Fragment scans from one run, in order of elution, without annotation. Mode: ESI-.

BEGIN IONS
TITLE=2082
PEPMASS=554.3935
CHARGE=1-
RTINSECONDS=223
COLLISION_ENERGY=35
84.9676 7
97.0059 7
102.1328 8
102.8956 7
105.0075 13
117.0832 7
207.2659 8
497.3752 9
554.3939 100
END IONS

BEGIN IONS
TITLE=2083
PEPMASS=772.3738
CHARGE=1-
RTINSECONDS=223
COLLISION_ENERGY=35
95.9303 15
100.9329 56
104.9841 24
115.9201 30
115.9265 18
126.0272 19
130.0321 21
153.8454 20
158.9743 100
162.1703 27
177.7985 27
198.2217 23
198.2333 25
242.2426 25
247.1353 27
305.0757 28
392.3846 26
462.2855 49
594.3803 68
596.8661 29
763.8406 34
END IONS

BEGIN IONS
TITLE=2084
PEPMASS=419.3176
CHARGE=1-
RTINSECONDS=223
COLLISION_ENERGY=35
84.9224 20
89.0238 100
89.0266 19
104.9727 18
148.9556 41
185.8075 18
270.9885 19
327.3415 19
357.2801 37
375.2741 30
END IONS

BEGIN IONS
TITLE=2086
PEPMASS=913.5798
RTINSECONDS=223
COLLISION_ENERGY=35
104.8992 7
118.9392 7
180.9319 9
257.1525 27
296.7389 11
299.6836 11
458.3994 12
463.8274 12
507.5825 11
645.2189 12
650.4400 11
672.2854 12
746.6576 13
833.7679 11
913.5787 100
END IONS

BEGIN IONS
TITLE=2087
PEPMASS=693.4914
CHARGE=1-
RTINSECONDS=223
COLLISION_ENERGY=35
140.9880 59
208.8504 63
629.5225 100
647.3347 82
647.5289 73
END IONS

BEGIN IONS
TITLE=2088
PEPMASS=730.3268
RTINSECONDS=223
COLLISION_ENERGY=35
86.8720 17
100.9337 56
115.9206 39
158.9751 36
379.0702 18
462.2876 100
552.3390 78
594.3844 33
684.4363 85
END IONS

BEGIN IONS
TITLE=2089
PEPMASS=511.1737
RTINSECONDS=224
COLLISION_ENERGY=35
102.9561 27
112.9849 18
136.0501 14
159.1629 16
203.2003 14
228.1653 18
260.8810 18
267.2666 16
315.0608 36
333.0716 100
336.3777 16
459.2041 18
465.1687 78
END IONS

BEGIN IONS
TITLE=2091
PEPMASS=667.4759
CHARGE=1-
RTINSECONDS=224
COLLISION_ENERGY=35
80.7770 8
89.6355 7
105.8560 7
173.4044 100
219.7536 8
390.6000 8
END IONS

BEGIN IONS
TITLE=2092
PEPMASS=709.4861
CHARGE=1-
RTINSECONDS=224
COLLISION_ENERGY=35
104.9836 100
112.8800 87
281.2487 83
459.8056 84
706.2208 79
END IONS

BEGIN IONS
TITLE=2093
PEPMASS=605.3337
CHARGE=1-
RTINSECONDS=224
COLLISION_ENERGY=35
100.9330 92
115.9200 63
158.9746 100
161.1509 16
289.9157 15
360.0070 17
END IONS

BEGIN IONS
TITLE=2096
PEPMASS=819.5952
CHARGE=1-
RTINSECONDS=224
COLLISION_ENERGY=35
103.0085 6
104.9118 6
119.8983 7
124.9029 7
125.0963 19
176.1101 10
178.1626 8
187.0962 11
197.7851 9
211.1684 9
223.7535 10
243.0210 9
281.2470 31
313.7950 10
326.7859 10
385.8718 12
429.2004 10
477.2299 10
508.9948 11
511.5990 9
640.0467 11
819.5943 100
END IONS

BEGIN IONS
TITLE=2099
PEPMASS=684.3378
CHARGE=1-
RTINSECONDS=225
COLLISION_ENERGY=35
112.9847 82
140.9245 59
247.7762 58
247.8477 60
263.1134 59
506.3184 100
564.1896 67
568.7741 60
638.4144 65
660.6658 69
END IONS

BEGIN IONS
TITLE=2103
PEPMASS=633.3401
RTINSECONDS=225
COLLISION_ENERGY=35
104.8816 82
125.9710 73
135.9121 69
173.0663 100
319.9637 81
366.2675 84
492.1598 84
538.2571 78
END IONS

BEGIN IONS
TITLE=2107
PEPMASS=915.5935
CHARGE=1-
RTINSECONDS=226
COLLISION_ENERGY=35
98.9139 33
100.9449 34
112.9175 37
138.9812 47
143.0557 59
165.9498 51
167.9674 50
209.0265 48
222.0433 54
236.9479 57
274.1748 52
291.0045 60
292.7426 63
325.3532 56
331.1135 60
398.1129 64
491.1519 58
657.5889 58
915.5963 100
END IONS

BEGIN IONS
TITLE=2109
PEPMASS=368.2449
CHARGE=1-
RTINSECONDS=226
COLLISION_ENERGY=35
61.9369 8
61.9761 8
62.9760 8
181.0340 12
183.0495 16
196.0448 10
199.0441 24
224.0757 48
238.0566 8
238.0925 9
251.9986 10
266.0143 10
268.8365 10
296.0970 55
308.0243 10
324.0916 100
331.4100 9
END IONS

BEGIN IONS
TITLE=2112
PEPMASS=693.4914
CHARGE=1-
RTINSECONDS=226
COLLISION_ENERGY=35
93.9571 55
99.0536 53
101.8963 59
119.9639 55
127.9744 58
270.1462 71
386.0312 60
588.7775 66
629.5209 100
637.1865 77
641.1548 72
647.5312 85
END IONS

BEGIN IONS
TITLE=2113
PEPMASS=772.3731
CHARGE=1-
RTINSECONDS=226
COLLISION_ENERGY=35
94.9726 17
100.9330 99
101.8933 25
104.9140 28
105.1079 24
105.1285 24
106.0900 21
115.9199 57
132.9569 31
158.9743 100
186.0040 32
204.7696 37
235.1409 36
245.2858 38
258.8428 36
259.0219 38
297.2428 45
462.2837 86
594.3790 81
726.4786 84
END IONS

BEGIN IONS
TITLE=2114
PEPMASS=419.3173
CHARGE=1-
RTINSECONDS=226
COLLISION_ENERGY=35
68.0184 19
76.9125 17
89.0238 100
109.0391 18
148.9561 38
305.0633 21
357.2811 30
375.2738 32
END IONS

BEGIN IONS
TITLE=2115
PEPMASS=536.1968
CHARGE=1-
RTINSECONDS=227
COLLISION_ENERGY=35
75.0646 26
100.9332 32
111.9323 29
130.9765 31
158.8720 31
158.9750 32
196.1259 29
225.9989 34
277.1541 28
358.0952 100
490.1930 90
END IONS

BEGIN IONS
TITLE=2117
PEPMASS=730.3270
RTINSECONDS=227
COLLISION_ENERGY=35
100.9334 57
104.9457 29
115.9206 53
158.9757 65
203.2493 23
232.8439 25
246.9038 25
246.9192 24
273.1577 26
355.3949 20
407.4569 22
462.2873 79
552.3378 92
594.3837 68
684.4369 100
701.4918 27
END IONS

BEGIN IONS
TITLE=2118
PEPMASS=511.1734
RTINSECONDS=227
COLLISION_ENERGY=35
107.0525 15
118.1452 15
155.9083 16
219.9060 13
238.9296 19
315.0621 39
333.0714 100
465.1687 51
END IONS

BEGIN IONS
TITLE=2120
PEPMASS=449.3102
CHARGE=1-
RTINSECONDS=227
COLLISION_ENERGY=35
68.0182 54
105.8923 54
139.0757 80
229.2195 63
341.3032 61
349.2067 62
354.9966 60
407.3506 100
END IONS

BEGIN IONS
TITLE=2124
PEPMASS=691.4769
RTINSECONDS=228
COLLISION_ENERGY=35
93.9667 16
156.8485 15
177.1492 15
231.7887 16
243.2029 15
627.5176 100
645.5276 98
END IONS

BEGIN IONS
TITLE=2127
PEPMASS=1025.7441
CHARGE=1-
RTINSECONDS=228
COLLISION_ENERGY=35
103.9750 59
107.0458 54
146.0135 77
163.1995 73
168.0843 75
173.0836 71
198.7799 81
293.2944 84
381.2295 92
388.1117 93
403.9286 91
509.8126 100
END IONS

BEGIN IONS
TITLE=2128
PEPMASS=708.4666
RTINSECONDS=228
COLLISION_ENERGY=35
87.1124 81
110.9957 95
147.9966 89
240.0187 89
329.2895 96
379.2407 91
434.6519 100
462.0731 95
END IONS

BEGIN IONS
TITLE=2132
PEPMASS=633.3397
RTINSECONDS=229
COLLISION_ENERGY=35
85.8748 78
103.8902 78
202.9207 81
383.9392 80
481.8888 100
522.2891 87
END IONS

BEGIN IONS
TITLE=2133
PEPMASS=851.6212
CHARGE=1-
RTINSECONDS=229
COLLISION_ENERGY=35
100.1024 54
105.0453 78
111.0565 67
222.1445 79
249.2397 100
273.2661 93
295.2271 85
331.8611 88
429.3192 93
574.4681 96
END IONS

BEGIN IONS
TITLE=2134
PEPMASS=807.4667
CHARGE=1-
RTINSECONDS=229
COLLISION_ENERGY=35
90.0764 30
100.9329 49
105.0021 34
115.9196 38
153.9047 48
158.9745 76
172.1217 48
206.1532 62
247.7486 65
291.7100 61
339.7779 65
414.4800 74
421.2191 81
493.3324 65
629.5239 100
677.2330 72
END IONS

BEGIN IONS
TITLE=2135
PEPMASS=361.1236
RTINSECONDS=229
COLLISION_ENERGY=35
61.9878 100
73.1148 10
122.5023 10
147.2831 10
147.2924 15
147.3012 15
147.3105 39
147.3199 21
147.3292 16
147.3384 10
147.5022 10
171.9223 8
173.4000 21
173.4096 48
193.5728 10
343.6304 9
END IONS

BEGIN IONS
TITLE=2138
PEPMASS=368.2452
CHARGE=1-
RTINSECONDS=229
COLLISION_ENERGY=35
166.8951 7
179.0191 10
181.0340 11
199.0445 34
224.0761 48
225.8781 8
226.0192 9
251.9970 9
296.0963 51
324.0916 100
330.3538 7
END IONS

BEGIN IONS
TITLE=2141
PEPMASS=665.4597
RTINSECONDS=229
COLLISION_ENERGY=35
86.0117 70
92.8944 74
101.1053 88
102.8579 86
236.0408 100
274.9622 83
290.1726 75
339.7281 83
570.5992 79
END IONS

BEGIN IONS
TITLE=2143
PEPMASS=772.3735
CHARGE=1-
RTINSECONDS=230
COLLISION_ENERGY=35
92.0828 15
100.9328 87
102.0522 19
105.0136 22
106.8506 22
108.1021 20
109.9791 17
115.9201 49
155.0387 25
158.9744 94
159.9775 29
177.8237 25
216.8871 30
366.3318 31
462.2826 100
535.4380 35
594.3819 94
602.2278 31
655.4371 34
726.4750 40
END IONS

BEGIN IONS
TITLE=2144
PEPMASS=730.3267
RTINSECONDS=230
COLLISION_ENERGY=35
82.9054 19
100.9337 64
104.9217 18
115.9204 40
158.9755 84
281.2714 20
354.3403 24
388.8250 22
462.2878 100
552.3381 92
594.3858 56
684.4362 76
END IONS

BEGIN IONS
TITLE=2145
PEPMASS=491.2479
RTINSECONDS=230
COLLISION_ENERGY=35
100.9330 100
115.9199 51
158.9746 94
188.8061 7
196.7968 9
331.2665 13
357.1539 8
445.3521 30
488.6593 8
END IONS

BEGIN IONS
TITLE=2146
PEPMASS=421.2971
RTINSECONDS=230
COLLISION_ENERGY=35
68.9104 18
89.0238 100
100.9047 20
148.9560 37
215.1749 22
216.9433 33
234.2867 22
341.6522 19
375.2717 28
411.4507 20
END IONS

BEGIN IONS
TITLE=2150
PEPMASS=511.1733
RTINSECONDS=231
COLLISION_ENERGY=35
87.9402 15
102.9562 32
125.0385 16
142.9576 17
238.9299 21
306.9177 19
333.0722 100
465.1676 59
END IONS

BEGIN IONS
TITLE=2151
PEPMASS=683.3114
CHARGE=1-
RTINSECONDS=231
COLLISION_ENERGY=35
112.9847 100
124.0114 15
162.1150 16
183.0659 19
297.3213 18
506.3204 60
632.8679 17
638.4146 33
667.6539 18
END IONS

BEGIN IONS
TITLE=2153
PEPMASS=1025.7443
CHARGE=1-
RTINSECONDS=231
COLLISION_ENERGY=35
130.1677 68
143.1153 67
151.1112 76
151.1571 83
201.1456 83
369.0192 90
531.7193 94
714.2714 100
END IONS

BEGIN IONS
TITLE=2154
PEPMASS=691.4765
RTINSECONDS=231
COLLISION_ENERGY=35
150.9944 10
155.1069 11
297.1175 10
627.5170 57
645.5273 100
END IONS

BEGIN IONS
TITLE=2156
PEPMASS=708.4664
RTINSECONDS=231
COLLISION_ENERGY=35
259.0330 75
280.9071 78
289.6935 81
290.0832 81
595.0292 100
END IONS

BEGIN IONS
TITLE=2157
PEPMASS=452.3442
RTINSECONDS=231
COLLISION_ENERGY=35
80.5140 16
87.8010 15
127.3601 16
147.2871 16
147.2957 34
147.3057 32
147.3153 59
147.3245 32
147.3341 22
147.3436 16
173.3997 23
173.4088 100
191.1654 17
323.1657 15
408.3546 28
END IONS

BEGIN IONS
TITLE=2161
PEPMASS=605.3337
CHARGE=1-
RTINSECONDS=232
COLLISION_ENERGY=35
76.0466 14
100.9329 100
101.0457 14
112.9851 18
115.9198 38
156.9331 13
158.9744 85
402.1653 15
513.8302 16
END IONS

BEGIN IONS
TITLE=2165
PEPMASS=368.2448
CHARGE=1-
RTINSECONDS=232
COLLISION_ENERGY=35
62.0118 6
76.9277 6
94.9094 7
104.9193 10
112.9273 6
123.1067 7
156.9973 16
194.0257 6
199.0444 19
224.0759 46
232.8145 6
235.9589 8
251.9974 8
268.0661 18
296.0965 48
308.0234 8
324.0916 100
END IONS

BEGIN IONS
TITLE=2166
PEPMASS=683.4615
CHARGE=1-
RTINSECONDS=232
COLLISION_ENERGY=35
100.9330 15
132.9153 14
137.1158 14
158.9741 17
211.9305 15
254.1407 13
265.1734 15
294.7672 14
338.1330 17
351.7533 16
417.7369 14
505.3175 100
637.4142 47
END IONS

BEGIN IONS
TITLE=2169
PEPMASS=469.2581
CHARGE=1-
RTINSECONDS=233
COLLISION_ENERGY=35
102.9805 34
119.0853 38
164.1125 37
238.0585 34
290.9769 46
293.7616 32
303.2727 40
315.0629 49
315.6933 41
333.0717 100
352.8512 32
423.1209 78
463.1570 37
END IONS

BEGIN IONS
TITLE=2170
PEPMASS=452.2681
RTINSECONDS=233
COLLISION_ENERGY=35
128.0894 80
191.0704 72
220.9268 76
252.7918 86
262.0313 100
302.2518 93
440.8915 80
END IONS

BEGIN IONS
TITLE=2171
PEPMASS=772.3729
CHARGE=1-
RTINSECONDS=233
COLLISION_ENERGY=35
89.9171 11
97.9208 13
100.9328 65
105.0800 18
110.0185 15
115.9200 35
136.9340 16
143.0002 18
158.9742 83
195.2384 21
267.2502 22
282.7289 21
292.1409 21
455.2441 24
462.2831 64
470.7742 22
523.0060 23
557.5482 24
594.3798 100
596.3543 24
726.4730 35
END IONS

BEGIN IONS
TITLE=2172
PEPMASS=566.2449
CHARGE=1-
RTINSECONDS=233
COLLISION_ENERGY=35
100.9330 86
115.9200 34
153.0975 9
158.9746 100
195.1914 8
224.1098 10
329.7777 10
329.9115 10
428.3606 9
475.5035 9
549.0093 9
END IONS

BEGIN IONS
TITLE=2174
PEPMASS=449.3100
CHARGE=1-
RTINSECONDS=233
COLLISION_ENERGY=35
100.9556 40
127.0394 46
197.1399 41
227.7385 53
293.9652 42
407.3499 100
END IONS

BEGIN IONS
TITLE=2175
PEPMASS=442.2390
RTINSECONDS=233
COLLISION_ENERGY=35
100.0622 11
106.6983 9
173.4043 100
195.5536 11
326.8460 11
END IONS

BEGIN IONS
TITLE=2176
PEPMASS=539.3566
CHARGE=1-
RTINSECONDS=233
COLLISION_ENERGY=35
105.0233 94
105.0279 91
112.9848 86
127.9162 81
177.1165 83
485.6860 100
END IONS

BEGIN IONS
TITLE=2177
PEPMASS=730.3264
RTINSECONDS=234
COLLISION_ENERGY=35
100.9337 51
105.0384 15
105.0613 18
105.0651 21
112.1203 16
115.9210 46
158.9757 73
178.1000 19
233.1140 18
302.0817 16
311.7258 18
336.2500 22
462.2873 100
552.3395 88
594.3848 54
604.8694 18
684.4357 91
693.1283 17
END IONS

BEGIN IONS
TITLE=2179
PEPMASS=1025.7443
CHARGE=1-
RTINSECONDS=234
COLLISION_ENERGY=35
148.9171 60
221.2210 81
237.1201 75
258.3248 76
329.2308 100
346.9121 78
392.1753 83
455.9115 77
550.3365 76
718.0875 81
879.6068 92
END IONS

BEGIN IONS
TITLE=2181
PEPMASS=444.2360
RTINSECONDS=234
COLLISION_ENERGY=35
96.9631 97
111.0358 79
185.9798 83
199.2417 80
201.9559 96
219.2140 82
267.7001 89
373.2602 81
396.1302 97
403.8378 100
425.4714 90
END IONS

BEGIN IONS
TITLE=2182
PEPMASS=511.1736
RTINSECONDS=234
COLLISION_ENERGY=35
82.9222 12
102.9562 18
118.8796 15
128.9142 15
159.0408 13
201.7844 15
215.9644 14
238.8698 16
238.9306 19
306.9198 14
315.0608 22
333.0716 100
334.0010 14
465.1678 80
END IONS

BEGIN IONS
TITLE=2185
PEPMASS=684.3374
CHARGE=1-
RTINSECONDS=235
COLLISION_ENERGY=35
105.0238 53
112.9847 100
506.3197 90
542.0912 35
638.4159 85
END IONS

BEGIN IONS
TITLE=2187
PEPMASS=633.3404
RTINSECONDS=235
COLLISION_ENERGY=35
104.9993 90
301.7720 79
303.9595 93
380.9562 82
408.4338 88
412.6954 82
454.6556 81
462.6961 100
527.1207 77
557.8714 77
578.6747 86
629.3628 81
END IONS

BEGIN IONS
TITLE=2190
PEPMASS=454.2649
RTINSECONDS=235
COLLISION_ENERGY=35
101.1062 96
104.8889 85
111.1434 100
160.8853 83
END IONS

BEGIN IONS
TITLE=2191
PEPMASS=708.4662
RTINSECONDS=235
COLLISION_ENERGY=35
86.7556 6
87.7537 6
90.7743 6
114.5450 7
122.3617 7
143.5405 6
173.4062 100
196.0663 6
290.5597 6
337.7645 8
END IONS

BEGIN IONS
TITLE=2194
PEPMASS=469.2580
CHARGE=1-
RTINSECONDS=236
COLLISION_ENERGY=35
112.9850 55
195.9123 24
315.0619 32
333.0713 100
413.1327 27
423.1213 64
END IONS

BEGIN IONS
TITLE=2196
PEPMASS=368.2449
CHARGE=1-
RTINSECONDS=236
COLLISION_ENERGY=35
104.9877 10
156.9978 9
183.0497 12
199.0446 28
216.8852 9
224.0757 55
251.9980 10
268.0657 15
276.7192 9
296.0967 58
324.0914 100
356.8333 8
END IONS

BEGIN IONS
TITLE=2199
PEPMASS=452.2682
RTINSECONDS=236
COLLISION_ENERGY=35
79.9980 83
105.0241 84
151.8658 98
299.3666 100
323.2115 93
END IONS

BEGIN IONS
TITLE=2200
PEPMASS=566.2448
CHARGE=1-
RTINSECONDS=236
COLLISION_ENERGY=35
100.9329 90
115.9199 49
158.9745 100
191.0023 9
280.3096 8
332.8373 9
391.2260 9
494.5422 9
END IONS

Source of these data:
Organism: Homo sapiens
MS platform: Obitrap ID-X Tribrid
Study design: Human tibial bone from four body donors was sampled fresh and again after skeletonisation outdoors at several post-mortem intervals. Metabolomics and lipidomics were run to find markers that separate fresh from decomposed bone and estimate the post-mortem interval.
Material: tibial bone
Clinical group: deceased body donor
Method: HILIC, negative ESI, metabolomics
Decomposition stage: Fresh
Time: 2-10 days (fresh, pre-placement)
Dataset: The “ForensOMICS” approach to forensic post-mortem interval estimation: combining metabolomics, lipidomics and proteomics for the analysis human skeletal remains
